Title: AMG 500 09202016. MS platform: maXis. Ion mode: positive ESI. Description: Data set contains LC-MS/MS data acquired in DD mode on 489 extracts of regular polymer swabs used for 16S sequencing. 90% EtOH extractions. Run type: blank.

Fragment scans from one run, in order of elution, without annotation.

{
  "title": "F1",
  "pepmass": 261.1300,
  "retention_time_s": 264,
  "mz": [84.9617, 85.0258, 87.0481, 99.1172, 113.1312, 121.0993, 189.1201, 198.9385, 232.2504, 235.8624, 249.9121, 259.1087, 261.1284],
  "intensity": [5, 5, 7, 5, 5, 4, 3, 4, 6, 5, 6, 6, 100]
}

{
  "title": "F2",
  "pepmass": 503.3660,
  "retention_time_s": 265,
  "mz": [77.0581, 85.0984, 99.0795, 101.0960, 108.0869, 115.0743, 117.0903, 118.0938, 135.1005, 137.1057, 146.1107, 149.1346, 171.0987, 175.1321, 197.0911, 204.1544, 216.0991, 221.1879, 233.1742, 234.1795, 289.1369, 291.2195, 333.1128, 349.2447, 425.3341, 483.3852, 501.2969, 501.3398],
  "intensity": [14, 3, 6, 3, 3, 3, 100, 6, 5, 3, 5, 2, 2, 19, 3, 5, 3, 3, 7, 3, 3, 6, 3, 3, 2, 3, 6, 2]
}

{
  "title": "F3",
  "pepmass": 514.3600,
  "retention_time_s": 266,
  "mz": [77.0586, 81.0300, 87.0484, 99.0774, 108.0825, 115.0742, 117.0899, 119.0913, 135.0999, 136.1024, 157.1218, 175.1314, 176.1341, 186.1220, 197.1150, 233.1742, 242.2856, 291.2154, 313.1918, 332.2150, 349.2527, 371.2333, 389.2504, 429.2800, 447.2774, 453.2288, 483.0723, 505.3336],
  "intensity": [7, 38, 5, 9, 5, 5, 100, 5, 13, 4, 7, 70, 5, 12, 5, 45, 4, 16, 7, 4, 6, 6, 7, 6, 6, 4, 5, 11]
}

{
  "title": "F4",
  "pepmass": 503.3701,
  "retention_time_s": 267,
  "mz": [77.0586, 87.0430, 99.0801, 101.0936, 108.0856, 115.0728, 117.0898, 118.0935, 135.1006, 146.1115, 157.1242, 175.1315, 233.1762, 234.1739, 251.1834, 291.2107],
  "intensity": [3, 3, 8, 3, 8, 4, 100, 4, 5, 4, 2, 39, 14, 2, 2, 3]
}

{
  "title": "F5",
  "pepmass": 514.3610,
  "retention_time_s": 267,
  "mz": [77.0581, 81.0308, 82.0338, 99.0793, 99.1141, 101.0981, 115.0748, 117.0898, 118.0932, 133.0832, 135.1017, 139.0708, 157.1045, 173.1336, 175.1321, 176.1343, 186.1247, 233.1736, 255.1485, 291.2139, 313.1934, 314.1995, 331.2018, 371.2403, 389.2489, 447.2897, 487.3240, 505.3409],
  "intensity": [8, 38, 3, 4, 4, 6, 10, 100, 5, 3, 4, 7, 9, 3, 35, 5, 9, 30, 3, 9, 4, 3, 9, 5, 9, 7, 3, 5]
}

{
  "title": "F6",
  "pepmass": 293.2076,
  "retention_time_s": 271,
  "mz": [95.0801, 111.0443, 123.1132, 124.0353, 137.0559, 140.1056, 142.1330, 149.0231, 167.0293, 169.0616, 169.1025, 199.1069, 211.1654, 215.0880, 229.8813, 277.2195, 291.2293, 293.2087],
  "intensity": [5, 5, 6, 6, 5, 5, 5, 10, 3, 3, 6, 3, 5, 4, 5, 11, 100, 47]
}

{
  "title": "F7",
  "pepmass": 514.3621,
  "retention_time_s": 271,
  "mz": [81.0301, 99.0789, 101.0953, 115.0735, 117.0898, 118.0932, 133.0855, 135.1006, 143.0134, 146.1164, 157.0969, 166.1293, 175.1318, 233.1744, 251.2028, 255.1595, 283.1728, 331.2032, 370.0165, 371.2541, 372.1237, 390.2522, 391.2506, 429.2772, 448.2915, 487.3476, 505.3304, 511.3445],
  "intensity": [69, 10, 11, 13, 100, 20, 9, 17, 6, 6, 7, 7, 47, 26, 6, 8, 11, 12, 8, 6, 6, 9, 6, 7, 6, 6, 10, 7]
}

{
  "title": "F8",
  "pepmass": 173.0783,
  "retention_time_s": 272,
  "mz": [115.0129, 117.9323, 140.9496, 149.9586, 167.9718, 173.0766],
  "intensity": [8, 11, 7, 8, 7, 100]
}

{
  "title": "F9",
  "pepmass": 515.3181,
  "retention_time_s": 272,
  "mz": [82.0334, 89.0573, 99.0406, 113.9610, 115.0741, 117.0901, 123.1187, 133.0999, 135.0969, 174.0365, 175.1324, 215.8322, 229.1212, 233.0580, 233.1727, 273.1680, 313.2017, 328.1895, 368.4187, 388.4550, 393.1093, 429.1518, 447.2871, 475.2408, 477.2314, 495.4567, 513.3087, 515.3171],
  "intensity": [5, 4, 4, 4, 8, 26, 4, 6, 5, 4, 19, 4, 5, 4, 8, 4, 10, 4, 3, 4, 4, 3, 6, 4, 5, 5, 4, 100]
}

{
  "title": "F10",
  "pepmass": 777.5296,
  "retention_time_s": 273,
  "mz": [83.0867, 89.0595, 99.0814, 117.0893, 134.0889, 157.1237, 210.1123, 213.1060, 239.1393, 241.9431, 255.1566, 271.1838, 329.1905, 379.3385, 383.7628, 459.4087, 470.7961, 474.3748, 561.9820, 607.3071, 676.0830, 693.9969, 722.4366, 736.4843, 773.5800, 775.4639, 775.6160, 777.5339],
  "intensity": [1, 1, 2, 1, 1, 1, 1, 1, 1, 1, 1, 1, 1, 1, 1, 1, 1, 2, 1, 1, 1, 1, 1, 3, 3, 1, 1, 100]
}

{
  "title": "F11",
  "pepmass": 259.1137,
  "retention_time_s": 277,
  "mz": [107.0670, 124.1195, 126.1343, 129.0166, 147.0681, 167.0505, 199.1615, 230.9273, 240.2684, 241.2643, 252.9535, 259.1129],
  "intensity": [7, 8, 5, 5, 9, 3, 7, 4, 24, 8, 5, 100]
}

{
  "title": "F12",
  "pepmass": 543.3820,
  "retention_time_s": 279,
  "mz": [77.0592, 81.0307, 99.0779, 101.0962, 115.0748, 117.0900, 118.0945, 135.0998, 157.1026, 175.1321, 176.1380, 186.1230, 215.1549, 233.1745, 234.1788, 273.1614, 291.2155, 292.2179, 309.2309, 313.2000, 331.2041, 371.2389, 389.2451, 429.2787, 447.2900, 505.3231, 506.3310, 541.3401],
  "intensity": [6, 52, 6, 5, 7, 100, 11, 5, 5, 45, 6, 13, 3, 30, 3, 3, 9, 4, 4, 5, 6, 4, 5, 4, 6, 6, 3, 14]
}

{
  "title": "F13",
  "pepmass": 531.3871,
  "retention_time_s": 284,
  "mz": [77.0410, 79.0623, 87.0458, 97.1011, 99.0802, 101.0932, 108.0850, 110.0362, 115.0747, 117.0902, 118.0955, 135.0946, 137.1074, 141.1680, 146.1054, 157.1262, 166.1237, 167.1309, 175.1335, 233.1737, 275.1556, 283.1828, 391.1649, 528.8616, 529.3221, 529.3711, 529.8523, 531.3863],
  "intensity": [1, 1, 2, 1, 7, 2, 5, 1, 2, 23, 1, 1, 3, 2, 2, 1, 1, 1, 14, 4, 1, 1, 1, 1, 1, 3, 1, 100]
}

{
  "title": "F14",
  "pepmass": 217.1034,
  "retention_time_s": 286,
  "mz": [87.0429, 111.1182, 148.0971, 159.9681, 217.1038],
  "intensity": [3, 6, 7, 3, 100]
}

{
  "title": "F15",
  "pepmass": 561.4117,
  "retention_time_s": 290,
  "mz": [77.0599, 81.0735, 83.0855, 99.0788, 101.0952, 108.0861, 115.0753, 117.0903, 118.0930, 135.0998, 137.1039, 146.1102, 157.1224, 175.1325, 176.1350, 233.1740, 234.1792, 292.2368, 309.2314, 349.2585],
  "intensity": [4, 2, 2, 7, 5, 7, 10, 100, 8, 8, 4, 6, 3, 57, 3, 15, 5, 2, 5, 3]
}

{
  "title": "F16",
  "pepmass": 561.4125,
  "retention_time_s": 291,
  "mz": [77.0600, 87.0451, 99.0802, 101.0946, 108.0848, 115.0754, 117.0900, 118.0930, 135.0998, 137.1056, 146.1124, 175.1315, 176.1352, 204.1517, 233.1748, 234.1766, 291.2111],
  "intensity": [6, 3, 13, 3, 10, 9, 100, 4, 7, 3, 7, 49, 4, 3, 27, 3, 3]
}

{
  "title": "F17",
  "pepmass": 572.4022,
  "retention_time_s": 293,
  "mz": [81.0294, 89.0580, 99.0797, 101.0962, 108.0852, 117.0901, 133.0854, 157.1027, 166.1310, 175.1307, 177.1133, 186.1244, 233.1754, 234.1841, 239.1490, 291.2129, 292.2183, 313.1992, 331.2080, 371.2335, 389.2523, 429.2787, 447.2994, 505.3391, 553.4371, 554.4437, 563.3718, 570.4550],
  "intensity": [38, 13, 8, 13, 8, 100, 23, 13, 6, 31, 12, 17, 28, 7, 6, 9, 6, 12, 7, 13, 6, 10, 6, 7, 15, 13, 8, 6]
}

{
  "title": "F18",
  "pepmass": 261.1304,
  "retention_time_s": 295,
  "mz": [163.1140, 241.8603, 259.1106, 259.1414, 259.2831, 261.1305],
  "intensity": [5, 5, 12, 8, 4, 100]
}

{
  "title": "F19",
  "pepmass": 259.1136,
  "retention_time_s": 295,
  "mz": [89.0585, 96.0884, 130.0982, 145.0948, 167.0512, 169.0395, 170.1051, 177.0707, 198.2172, 208.8783, 240.2716, 257.2952, 257.3114, 259.1151],
  "intensity": [6, 6, 4, 6, 4, 6, 4, 4, 3, 5, 7, 6, 7, 100]
}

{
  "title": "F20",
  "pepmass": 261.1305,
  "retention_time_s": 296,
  "mz": [102.0887, 111.0405, 119.0895, 121.0971, 147.0699, 147.1187, 154.0859, 187.0695, 235.9661, 243.0708, 259.1082, 259.2952, 261.1306],
  "intensity": [8, 3, 5, 4, 3, 4, 5, 4, 4, 4, 5, 6, 100]
}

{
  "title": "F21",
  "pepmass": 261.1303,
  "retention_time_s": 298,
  "mz": [83.0468, 83.0863, 107.0758, 134.0944, 151.9892, 153.0621, 199.1729, 214.1273, 259.1249, 259.1606, 259.2816, 261.1299],
  "intensity": [9, 8, 6, 8, 5, 8, 9, 6, 6, 4, 5, 100]
}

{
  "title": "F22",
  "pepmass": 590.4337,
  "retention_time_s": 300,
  "mz": [77.0582, 83.0822, 87.0421, 99.0793, 101.0953, 108.0859, 115.0747, 117.0898, 118.0937, 135.1004, 137.1058, 146.1115, 157.1167, 159.1330, 175.1313, 176.1369, 204.1544, 233.1750, 234.1767, 291.2169, 349.2573, 367.2740],
  "intensity": [5, 2, 3, 12, 4, 3, 11, 100, 5, 6, 8, 11, 2, 2, 41, 4, 4, 27, 3, 6, 4, 4]
}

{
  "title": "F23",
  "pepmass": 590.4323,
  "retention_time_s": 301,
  "mz": [87.0438, 99.0791, 101.0964, 108.0861, 115.0750, 117.0897, 118.0941, 135.0989, 137.1064, 146.1143, 159.1375, 174.1175, 175.1315, 176.1331, 233.1731, 291.2167, 349.2565],
  "intensity": [2, 12, 3, 5, 10, 100, 3, 4, 5, 9, 2, 2, 46, 7, 13, 4, 4]
}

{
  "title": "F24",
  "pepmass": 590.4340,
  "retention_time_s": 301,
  "mz": [77.0602, 99.0801, 101.0968, 108.0847, 115.0748, 117.0899, 118.0929, 133.0867, 135.1006, 146.1117, 157.1222, 158.1193, 159.1368, 175.1314, 204.1539, 233.1741, 234.1776, 291.2143],
  "intensity": [4, 11, 6, 5, 9, 100, 7, 2, 5, 6, 5, 2, 3, 49, 2, 24, 2, 4]
}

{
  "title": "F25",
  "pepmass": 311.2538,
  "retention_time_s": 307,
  "mz": [95.0504, 97.0966, 109.0982, 111.1141, 165.1614, 167.1450, 177.1613, 181.1052, 193.0880, 225.0643, 226.1097, 249.2572, 257.0468, 263.1613, 265.2595, 270.0642, 275.2880, 280.7433, 291.2863, 294.2542, 295.1024, 309.1270, 309.2006, 311.2534],
  "intensity": [4, 3, 4, 5, 5, 4, 4, 4, 3, 2, 3, 4, 3, 5, 3, 3, 5, 4, 2, 2, 5, 8, 12, 100]
}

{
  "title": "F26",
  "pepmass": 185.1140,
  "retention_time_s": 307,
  "mz": [85.0995, 135.9865, 155.9772, 178.0760, 179.9130, 180.0744, 181.0475, 185.1131],
  "intensity": [19, 19, 17, 18, 12, 5, 6, 100]
}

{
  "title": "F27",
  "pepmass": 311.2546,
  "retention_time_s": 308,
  "mz": [86.9741, 95.0833, 97.0634, 97.0977, 99.0776, 107.0809, 109.0641, 123.0798, 124.1103, 125.0941, 141.0214, 142.1213, 147.0774, 151.1454, 165.1218, 167.1457, 169.0996, 188.1209, 194.0802, 265.1796, 267.2888, 282.7756, 293.2817, 295.2233, 308.1845, 309.1278, 309.2064, 311.2531],
  "intensity": [2, 3, 2, 2, 2, 2, 2, 2, 2, 2, 2, 2, 2, 2, 2, 2, 2, 2, 2, 2, 2, 3, 2, 2, 2, 3, 12, 100]
}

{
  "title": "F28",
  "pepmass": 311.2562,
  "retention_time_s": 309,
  "mz": [81.0720, 86.0531, 91.0519, 96.0868, 101.0934, 114.0876, 117.0685, 135.0778, 142.0255, 153.1272, 156.1392, 169.1251, 174.0233, 175.1459, 183.1318, 221.1513, 221.2332, 237.1124, 253.2250, 264.2299, 268.2990, 271.2742, 272.0687, 279.1151, 309.2043, 309.2476, 309.3051, 311.2544],
  "intensity": [2, 1, 1, 2, 1, 1, 1, 1, 1, 1, 1, 1, 1, 1, 1, 1, 2, 2, 1, 2, 2, 1, 1, 1, 3, 2, 1, 100]
}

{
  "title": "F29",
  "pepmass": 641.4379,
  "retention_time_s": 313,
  "mz": [81.0299, 82.0368, 87.0448, 99.0799, 101.0624, 117.0897, 155.0691, 175.1329, 186.1245, 187.1268, 203.0398, 215.1416, 233.1831, 244.1637, 247.8915, 313.1939, 313.2805, 371.2314, 389.2434, 505.3257, 524.4346, 621.4074, 638.4291, 639.4359, 639.4609, 641.4365],
  "intensity": [2, 1, 1, 1, 1, 9, 1, 2, 5, 1, 1, 2, 1, 1, 1, 1, 1, 1, 1, 1, 1, 1, 2, 1, 1, 100]
}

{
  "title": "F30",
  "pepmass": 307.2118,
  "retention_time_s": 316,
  "mz": [89.0586, 93.0354, 95.0329, 107.0659, 128.1501, 137.0038, 153.1325, 155.0184, 156.9956, 157.0189, 158.0013, 171.0117, 173.1041, 183.2099, 191.1420, 223.1172, 225.1267, 233.1386, 239.1145, 246.1921, 247.1703, 261.9448, 265.2296, 276.8706, 289.2703, 305.1549, 305.2435, 307.2090],
  "intensity": [14, 11, 10, 10, 11, 10, 15, 33, 9, 12, 8, 100, 9, 11, 8, 23, 12, 12, 41, 9, 9, 9, 8, 9, 8, 42, 21, 100]
}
